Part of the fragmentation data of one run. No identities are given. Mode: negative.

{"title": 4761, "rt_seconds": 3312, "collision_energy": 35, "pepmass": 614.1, "mz_values": [597.1, 586.1, 576.3, 567.8, 551.5, 543.1, 530.8, 524.0, 497.2, 466.3], "intensity_values": [49, 45, 37, 42, 43, 45, 100, 41, 60, 56]}

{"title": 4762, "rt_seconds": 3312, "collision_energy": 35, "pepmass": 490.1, "mz_values": [479.5, 472.2, 471.3, 455.0, 454.2, 452.4, 444.2, 443.5, 427.7, 408.2], "intensity_values": [2, 9, 6, 2, 100, 2, 5, 2, 4, 3]}

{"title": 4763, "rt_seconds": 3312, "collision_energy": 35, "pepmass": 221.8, "mz_values": [221.9, 206.3, 205.3, 203.9, 193.2, 178.0, 177.1, 88.8], "intensity_values": [8, 1, 8, 100, 2, 3, 9, 1]}

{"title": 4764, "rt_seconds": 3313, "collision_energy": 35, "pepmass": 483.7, "mz_values": [465.2, 448.3, 440.0, 438.9, 437.4, 423.5, 420.2, 410.1, 398.9, 388.3], "intensity_values": [100, 89, 29, 20, 44, 25, 23, 24, 18, 48]}

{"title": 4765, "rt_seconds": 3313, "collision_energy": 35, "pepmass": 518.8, "mz_values": [518.8, 501.0, 499.2, 483.5, 482.2, 472.6, 459.3, 456.3, 455.3, 446.3], "intensity_values": [46, 73, 50, 42, 100, 70, 34, 71, 44, 34]}

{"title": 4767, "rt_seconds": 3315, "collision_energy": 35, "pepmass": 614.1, "mz_values": [596.0, 585.1, 578.0, 570.7, 569.2, 567.9, 546.5, 523.9, 482.1, 467.2], "intensity_values": [26, 31, 26, 60, 49, 100, 13, 47, 23, 16]}

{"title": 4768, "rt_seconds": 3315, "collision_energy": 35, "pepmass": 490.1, "mz_values": [471.8, 455.3, 454.3, 452.3, 446.1, 444.4, 443.5, 439.1, 431.8, 286.0], "intensity_values": [7, 5, 100, 6, 2, 6, 5, 2, 2, 5]}

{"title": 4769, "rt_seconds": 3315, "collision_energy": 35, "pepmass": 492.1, "mz_values": [475.0, 473.8, 459.4, 456.2, 455.2, 454.2, 446.5, 445.4, 429.7, 407.1], "intensity_values": [4, 13, 6, 100, 46, 70, 24, 34, 5, 8]}

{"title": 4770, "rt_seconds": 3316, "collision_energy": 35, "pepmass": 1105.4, "mz_values": [1086.3, 1065.8, 962.6, 894.1, 644.3], "intensity_values": [100, 12, 17, 12, 7]}

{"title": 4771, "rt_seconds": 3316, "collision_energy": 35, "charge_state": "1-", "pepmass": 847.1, "mz_values": [847.4, 844.3, 830.1, 815.4, 801.0, 730.3, 402.3, 400.3], "intensity_values": [57, 27, 74, 100, 48, 20, 9, 25]}

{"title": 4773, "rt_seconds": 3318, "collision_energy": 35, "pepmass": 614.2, "mz_values": [595.8, 591.7, 569.8, 568.2, 567.4, 559.9, 540.7, 518.0, 503.0, 479.8], "intensity_values": [100, 20, 19, 46, 27, 21, 9, 23, 33, 14]}

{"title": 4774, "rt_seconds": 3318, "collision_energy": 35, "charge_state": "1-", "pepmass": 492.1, "mz_values": [474.9, 473.9, 456.4, 455.3, 454.4, 448.3, 446.4, 445.5, 407.1, 323.9], "intensity_values": [6, 11, 100, 29, 32, 5, 8, 41, 9, 3]}

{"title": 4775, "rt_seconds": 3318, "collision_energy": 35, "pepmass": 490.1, "mz_values": [480.5, 471.7, 454.3, 452.2, 446.3, 443.6, 422.2, 393.7, 271.1, 200.6], "intensity_values": [4, 5, 100, 5, 3, 9, 2, 2, 2, 2]}

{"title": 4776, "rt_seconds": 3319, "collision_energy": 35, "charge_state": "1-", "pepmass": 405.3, "mz_values": [396.4, 386.8, 377.9, 377.0, 369.9, 359.2, 341.5, 337.1, 336.5, 305.3], "intensity_values": [4, 7, 3, 3, 11, 100, 21, 3, 3, 4]}

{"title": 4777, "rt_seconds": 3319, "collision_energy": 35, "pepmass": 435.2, "mz_values": [417.1, 415.4, 413.5, 399.2, 389.3, 373.4, 371.4, 339.3, 335.4, 231.5], "intensity_values": [75, 12, 13, 23, 100, 19, 13, 27, 25, 14]}

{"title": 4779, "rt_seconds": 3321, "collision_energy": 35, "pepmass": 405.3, "mz_values": [395.9, 387.2, 370.0, 369.3, 361.8, 359.3, 341.3, 325.5, 308.9, 307.2], "intensity_values": [7, 8, 6, 10, 4, 100, 21, 4, 6, 8]}

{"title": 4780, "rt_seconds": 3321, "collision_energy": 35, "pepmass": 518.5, "mz_values": [501.1, 499.9, 494.9, 482.2, 473.9, 472.0, 464.5, 450.8, 392.1, 201.0], "intensity_values": [15, 13, 10, 100, 10, 44, 15, 19, 13, 11]}

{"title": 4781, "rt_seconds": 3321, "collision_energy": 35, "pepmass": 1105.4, "mz_values": [1087.4, 1086.0, 1062.2, 1037.5, 975.9, 942.2, 844.1], "intensity_values": [100, 29, 48, 85, 28, 45, 44]}

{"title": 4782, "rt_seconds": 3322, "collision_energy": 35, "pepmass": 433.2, "mz_values": [423.8, 415.6, 414.9, 395.8, 389.4, 386.8, 369.4, 352.0, 351.4, 350.6], "intensity_values": [26, 20, 84, 35, 37, 100, 81, 23, 86, 31]}

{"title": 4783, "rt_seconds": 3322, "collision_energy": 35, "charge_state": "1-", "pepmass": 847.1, "mz_values": [830.5, 828.3, 817.0, 816.1, 802.5, 801.0, 789.3, 784.5, 589.1, 567.4], "intensity_values": [86, 15, 26, 100, 63, 53, 14, 19, 39, 27]}

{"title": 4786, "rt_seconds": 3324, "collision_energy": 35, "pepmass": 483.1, "mz_values": [473.8, 465.1, 446.9, 445.2, 439.2, 437.1, 436.4, 415.8, 397.4, 393.2], "intensity_values": [21, 100, 19, 14, 25, 57, 25, 21, 31, 17]}

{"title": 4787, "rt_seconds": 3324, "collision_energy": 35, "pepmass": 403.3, "mz_values": [403.1, 385.6, 384.9, 380.5, 366.5, 359.2, 357.2, 339.4, 335.1, 275.0], "intensity_values": [21, 58, 84, 52, 17, 55, 100, 16, 17, 34]}

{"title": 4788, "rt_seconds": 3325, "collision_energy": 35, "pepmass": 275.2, "mz_values": [259.3, 257.1, 230.9, 229.1], "intensity_values": [3, 100, 2, 1]}

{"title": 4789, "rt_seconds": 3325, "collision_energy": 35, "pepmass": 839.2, "mz_values": [837.6, 821.4, 820.8, 804.0, 802.8, 795.1, 794.4, 768.7, 685.4], "intensity_values": [15, 37, 23, 76, 62, 100, 37, 49, 48]}

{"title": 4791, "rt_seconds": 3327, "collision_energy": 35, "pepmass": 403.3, "mz_values": [385.3, 374.8, 367.1, 359.1, 357.1, 339.3, 314.9, 307.0, 261.3, 185.1], "intensity_values": [38, 17, 11, 14, 100, 23, 10, 31, 11, 14]}

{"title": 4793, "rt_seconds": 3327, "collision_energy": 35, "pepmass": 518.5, "mz_values": [503.7, 501.0, 499.8, 483.2, 482.3, 472.2, 455.2, 449.9, 444.0, 422.0], "intensity_values": [19, 24, 24, 21, 100, 52, 29, 20, 19, 16]}

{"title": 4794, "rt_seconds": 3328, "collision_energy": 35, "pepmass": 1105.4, "mz_values": [1105.4, 1086.1, 1069.8, 1061.6, 1049.8, 1041.1, 744.2, 624.2], "intensity_values": [7, 100, 14, 7, 18, 17, 58, 24]}

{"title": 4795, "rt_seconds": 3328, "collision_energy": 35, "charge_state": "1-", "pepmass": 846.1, "mz_values": [843.7, 830.8, 828.2, 801.4, 799.2, 791.7, 746.6], "intensity_values": [15, 26, 100, 35, 15, 28, 37]}

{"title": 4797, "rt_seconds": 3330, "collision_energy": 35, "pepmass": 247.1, "mz_values": [231.2, 229.2], "intensity_values": [2, 100]}

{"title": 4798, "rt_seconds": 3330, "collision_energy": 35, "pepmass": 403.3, "mz_values": [393.7, 385.3, 371.3, 367.3, 359.2, 357.3, 339.3, 311.3, 308.0, 307.1], "intensity_values": [10, 58, 6, 15, 6, 100, 57, 11, 5, 23]}

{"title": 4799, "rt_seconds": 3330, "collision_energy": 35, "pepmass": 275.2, "mz_values": [259.3, 257.2, 254.9, 239.4, 229.2, 213.1], "intensity_values": [2, 100, 1, 2, 1, 1]}

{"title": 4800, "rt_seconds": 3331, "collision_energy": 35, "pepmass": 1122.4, "mz_values": [1122.5, 1086.3], "intensity_values": [50, 100]}

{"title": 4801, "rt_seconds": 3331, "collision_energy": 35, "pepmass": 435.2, "mz_values": [426.7, 417.9, 407.2, 399.3, 391.1, 389.0, 371.4, 352.9, 337.1, 269.0], "intensity_values": [33, 20, 18, 25, 46, 100, 23, 35, 17, 31]}

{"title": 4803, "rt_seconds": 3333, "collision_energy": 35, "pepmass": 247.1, "mz_values": [231.1, 229.1, 184.5], "intensity_values": [2, 100, 2]}

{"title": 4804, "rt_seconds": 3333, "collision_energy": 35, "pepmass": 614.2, "mz_values": [614.0, 597.6, 596.0, 595.2, 591.8, 570.4, 567.9, 556.1, 530.4, 199.0], "intensity_values": [19, 18, 100, 46, 20, 34, 15, 15, 32, 15]}

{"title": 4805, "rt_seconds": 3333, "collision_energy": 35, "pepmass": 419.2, "mz_values": [402.1, 401.2, 384.2, 383.1, 375.0, 373.3, 372.6, 355.2, 352.0, 329.4], "intensity_values": [7, 20, 8, 15, 7, 100, 18, 47, 10, 6]}

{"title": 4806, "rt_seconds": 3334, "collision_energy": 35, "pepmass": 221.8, "mz_values": [222.0, 205.9, 205.0, 204.0, 203.3, 194.1, 177.1, 175.8, 107.9, 94.9], "intensity_values": [4, 5, 2, 100, 10, 4, 9, 2, 1, 3]}

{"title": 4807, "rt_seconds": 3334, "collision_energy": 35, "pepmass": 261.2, "mz_values": [245.3, 243.2, 216.9, 215.0], "intensity_values": [1, 100, 2, 4]}

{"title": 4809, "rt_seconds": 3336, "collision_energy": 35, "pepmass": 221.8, "mz_values": [206.7, 205.1, 203.8, 193.0, 184.8, 180.2, 178.0, 177.1, 141.1], "intensity_values": [7, 5, 100, 2, 3, 1, 4, 6, 3]}

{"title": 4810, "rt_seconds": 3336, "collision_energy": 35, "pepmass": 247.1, "mz_values": [231.1, 229.1, 184.1], "intensity_values": [4, 100, 1]}

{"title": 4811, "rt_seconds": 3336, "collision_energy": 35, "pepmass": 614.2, "mz_values": [596.7, 595.6, 594.3, 590.2, 582.5, 568.0, 558.7, 534.2, 420.2, 309.1], "intensity_values": [77, 100, 31, 29, 47, 46, 33, 28, 31, 32]}

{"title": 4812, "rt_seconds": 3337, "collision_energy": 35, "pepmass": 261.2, "mz_values": [245.6, 245.0, 243.1, 215.0, 193.1, 173.0], "intensity_values": [1, 3, 100, 2, 1, 1]}

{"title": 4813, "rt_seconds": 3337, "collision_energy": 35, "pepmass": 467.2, "mz_values": [451.8, 449.3, 431.3, 429.4, 426.9, 421.2, 407.1, 403.1, 249.1, 228.1], "intensity_values": [19, 100, 26, 13, 17, 73, 18, 19, 14, 16]}

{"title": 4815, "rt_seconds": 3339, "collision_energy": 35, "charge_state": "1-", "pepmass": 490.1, "mz_values": [474.1, 462.4, 456.3, 455.5, 454.3, 448.8, 447.2, 446.4, 445.3, 407.0], "intensity_values": [5, 18, 100, 43, 28, 3, 4, 7, 31, 6]}

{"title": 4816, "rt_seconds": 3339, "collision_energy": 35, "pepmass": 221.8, "mz_values": [221.9, 206.3, 205.0, 203.9, 203.3, 185.9, 178.2, 177.5, 174.6, 133.9], "intensity_values": [12, 3, 8, 100, 10, 3, 4, 4, 3, 3]}

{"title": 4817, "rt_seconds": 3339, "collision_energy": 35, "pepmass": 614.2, "mz_values": [596.8, 591.7, 587.1, 576.4, 570.0, 567.9, 551.9, 550.2, 546.0, 385.1], "intensity_values": [48, 100, 26, 24, 21, 53, 46, 15, 49, 19]}

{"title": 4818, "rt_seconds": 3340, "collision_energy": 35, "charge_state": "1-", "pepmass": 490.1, "mz_values": [480.7, 475.4, 472.1, 466.4, 454.3, 446.2, 444.3, 443.4, 400.3, 370.3], "intensity_values": [6, 3, 5, 4, 100, 2, 2, 2, 2, 2]}

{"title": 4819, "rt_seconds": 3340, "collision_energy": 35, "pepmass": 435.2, "mz_values": [418.5, 416.9, 408.4, 404.2, 399.3, 391.1, 389.1, 381.9, 371.4, 344.2], "intensity_values": [22, 74, 18, 36, 51, 26, 100, 20, 38, 18]}

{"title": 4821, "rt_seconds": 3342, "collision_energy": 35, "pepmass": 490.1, "mz_values": [471.7, 457.7, 454.2, 453.1, 446.2, 444.9, 443.7, 426.0, 416.9, 370.9], "intensity_values": [6, 6, 100, 3, 2, 4, 3, 2, 3, 2]}

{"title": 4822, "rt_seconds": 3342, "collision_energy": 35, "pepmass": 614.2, "mz_values": [600.2, 596.8, 596.0, 569.4, 568.0, 554.9, 543.0, 532.3, 518.3, 484.2], "intensity_values": [18, 28, 100, 45, 41, 22, 43, 17, 17, 23]}

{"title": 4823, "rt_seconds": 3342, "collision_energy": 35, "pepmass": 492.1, "mz_values": [473.9, 456.3, 455.4, 454.4, 453.7, 446.6, 445.5, 407.1, 401.2, 396.3], "intensity_values": [14, 100, 38, 41, 15, 16, 40, 14, 8, 6]}

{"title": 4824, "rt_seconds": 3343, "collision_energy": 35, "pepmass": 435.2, "mz_values": [425.9, 417.0, 400.2, 399.1, 398.1, 388.9, 351.0, 335.3, 313.3, 299.2], "intensity_values": [30, 53, 15, 19, 29, 100, 15, 33, 16, 20]}

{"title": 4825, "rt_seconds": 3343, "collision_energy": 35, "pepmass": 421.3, "mz_values": [411.9, 403.0, 401.4, 385.8, 383.9, 376.8, 375.1, 357.2, 325.5, 289.1], "intensity_values": [21, 44, 15, 27, 12, 32, 100, 73, 14, 13]}

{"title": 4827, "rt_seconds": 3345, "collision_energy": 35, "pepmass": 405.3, "mz_values": [387.5, 386.4, 373.2, 370.1, 363.4, 360.9, 359.3, 357.1, 341.4, 313.4], "intensity_values": [8, 2, 2, 9, 4, 2, 100, 4, 15, 5]}

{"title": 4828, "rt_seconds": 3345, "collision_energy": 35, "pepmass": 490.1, "mz_values": [481.0, 472.8, 471.7, 460.5, 454.2, 444.6, 443.4, 393.6, 381.2, 292.0], "intensity_values": [5, 2, 5, 4, 100, 8, 5, 3, 2, 2]}

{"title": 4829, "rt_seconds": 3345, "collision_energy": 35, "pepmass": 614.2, "mz_values": [613.8, 604.9, 596.4, 595.6, 591.5, 567.9, 551.3, 518.0, 415.5, 255.1], "intensity_values": [58, 50, 15, 100, 74, 74, 17, 23, 20, 17]}

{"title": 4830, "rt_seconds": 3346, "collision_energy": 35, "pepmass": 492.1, "mz_values": [473.4, 469.5, 456.3, 455.3, 454.3, 446.4, 445.1, 434.6, 407.1, 396.2], "intensity_values": [5, 5, 100, 31, 46, 17, 34, 6, 7, 6]}

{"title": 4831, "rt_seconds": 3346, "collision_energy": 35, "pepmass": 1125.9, "mz_values": [1125.6], "intensity_values": [100]}

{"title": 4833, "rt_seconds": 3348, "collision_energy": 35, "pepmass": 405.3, "mz_values": [387.3, 370.2, 361.3, 359.3, 358.3, 351.4, 341.3, 327.3, 309.1, 305.2], "intensity_values": [14, 28, 4, 100, 6, 5, 21, 4, 8, 5]}

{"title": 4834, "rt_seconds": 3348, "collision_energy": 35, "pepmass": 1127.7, "mz_values": [1118.4, 1047.5, 1043.9, 753.4], "intensity_values": [100, 74, 57, 98]}

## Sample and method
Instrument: LTQ-FT (Thermo Fisher Scientific)
Sample: blank injection
Project: LC-MS analysis of parsley
Accession: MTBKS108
